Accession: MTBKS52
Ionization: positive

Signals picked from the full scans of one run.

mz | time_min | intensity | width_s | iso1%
101.509 | 8.66 | 6.1e0 | 5 | -
130.026 | 8.66 | 4.1e0 | 4 | -
149.022 | 8.67 | 5.1e0 | 5 | -
128.952 | 8.68 | 6.6e1 | 7 | -
145.934 | 8.68 | 2.1e1 | 6 | -
114.968 | 8.68 | 1.1e1 | 4 | -
153.978 | 8.68 | 6.1e0 | 5 | -
272.886 | 8.68 | 2.0e0 | 4 | -
156.958 | 8.68 | 8.7e0 | 4 | -
241.891 | 8.69 | 2.4e1 | 6 | -
112.515 | 8.69 | 1.0e1 | 4 | -
114.014 | 8.69 | 5.1e0 | 6 | -
112.959 | 8.71 | 2.0e1 | 5 | -
100.018 | 8.72 | 9.1e0 | 6 | -
114.975 | 8.73 | 1.9e1 | 5 | -
163.106 | 8.73 | 2.0e0 | 5 | -
139.990 | 8.74 | 2.8e1 | 6 | -
130.969 | 8.74 | 7.7e1 | 10 | -
141.962 | 8.74 | 6.7e1 | 7 | -
282.913 | 8.74 | 8.4e0 | 3 | -
108.024 | 8.74 | 2.0e0 | 8 | -
112.016 | 8.75 | 6.6e1 | 13 | -
140.989 | 8.75 | 9.6e0 | 3 | -
144.995 | 8.76 | 1.2e1 | 3 | -
116.971 | 8.76 | 4.1e0 | 4 | -
110.968 | 8.77 | 5.1e0 | 6 | -
102.122 | 8.77 | 3.0e0 | 4 | -
124.968 | 8.77 | 3.0e0 | 6 | -
486.758 | 8.77 | 3.0e0 | 5 | -
111.984 | 8.78 | 3.2e1 | 13 | -
137.982 | 8.79 | 8.6e0 | 6 | -
165.059 | 8.80 | 3.0e0 | 3 | -
108.965 | 8.81 | 2.4e0 | 4 | -
108.024 | 8.82 | 2.0e0 | 8 | -
109.523 | 8.82 | 2.0e0 | 3 | -
112.516 | 8.85 | 1.5e1 | 12 | -
113.014 | 8.85 | 1.2e1 | 7 | -
100.016 | 8.85 | 1.0e1 | 9 | -
260.883 | 8.85 | 4.3e0 | 4 | -
113.512 | 8.85 | 2.0e0 | 6 | -
950.466 | 8.85 | 2.0e0 | 5 | -
208.986 | 8.86 | 3.0e0 | 4 | -
112.968 | 8.87 | 1.3e1 | 4 | -
142.964 | 8.87 | 8.1e0 | 8 | -
128.957 | 8.88 | 7.4e1 | 5 | -
110.523 | 8.88 | 8.1e0 | 5 | -
100.507 | 8.89 | 2.4e1 | 4 | -
186.963 | 8.90 | 6.2e1 | 14 | -
143.955 | 8.90 | 2.0e1 | 2 | -
102.027 | 8.90 | 6.1e0 | 6 | -
111.526 | 8.90 | 1.4e1 | 6 | -
259.865 | 8.90 | 4.1e0 | 3 | -
473.286 | 8.90 | 2.0e0 | 6 | -
110.019 | 8.91 | 3.9e1 | 22 | -
163.978 | 8.91 | 3.0e0 | 4 | -
141.965 | 8.92 | 7.8e1 | 20 | -
112.957 | 8.92 | 2.1e1 | 5 | -
171.152 | 8.92 | 9.1e0 | 4 | -
138.977 | 8.92 | 4.2e0 | 5 | -
186.140 | 8.92 | 4.1e0 | 3 | -
1461.399 | 8.92 | 4.1e0 | 5 | -
1136.374 | 8.92 | 2.0e0 | 5 | -
137.978 | 8.93 | 9.1e0 | 5 | -
168.003 | 8.93 | 5.1e0 | 3 | -
127.962 | 8.93 | 5.1e0 | 6 | -
144.096 | 8.93 | 2.0e0 | 4 | -
130.971 | 8.94 | 7.6e1 | 12 | -
111.982 | 8.94 | 2.6e1 | 5 | -
156.972 | 8.94 | 2.0e1 | 4 | -
102.513 | 8.94 | 5.1e0 | 8 | -
100.083 | 8.94 | 4.1e0 | 4 | -
287.883 | 8.94 | 4.1e0 | 4 | -
112.017 | 8.96 | 6.7e1 | 16 | -
203.025 | 8.96 | 3.0e0 | 4 | -
101.073 | 8.97 | 9.9e0 | 6 | -
185.990 | 8.97 | 9.1e0 | 6 | -
130.015 | 8.97 | 6.4e0 | 4 | -
449.272 | 8.97 | 2.0e0 | 3 | -
128.952 | 8.99 | 7.3e1 | 10 | -
163.098 | 8.99 | 4.1e0 | 3 | -
141.001 | 9.00 | 1.6e1 | 7 | -
184.989 | 9.01 | 2.2e1 | 7 | -
114.970 | 9.02 | 1.5e1 | 4 | -
128.956 | 9.03 | 7.7e1 | 19 | -
169.981 | 9.03 | 2.0e1 | 6 | -
313.287 | 9.03 | 7.1e0 | 4 | -
126.960 | 9.05 | 8.0e0 | 6 | -
130.970 | 9.06 | 7.7e1 | 29 | -
111.520 | 9.06 | 2.2e1 | 13 | -
102.034 | 9.06 | 7.1e0 | 7 | -
791.377 | 9.08 | 2.5e1 | 5 | -
242.882 | 9.08 | 9.1e0 | 6 | -
121.067 | 9.09 | 8.9e1 | 7 | -
267.134 | 9.09 | 7.6e1 | 5 | -
486.100 | 9.09 | 4.9e1 | 6 | -
140.956 | 9.09 | 6.1e0 | 6 | -
170.983 | 9.09 | 6.1e0 | 6 | -
106.086 | 9.10 | 1.4e1 | 4 | -
243.887 | 9.10 | 1.2e1 | 5 | -
127.046 | 9.10 | 1.1e1 | 5 | -
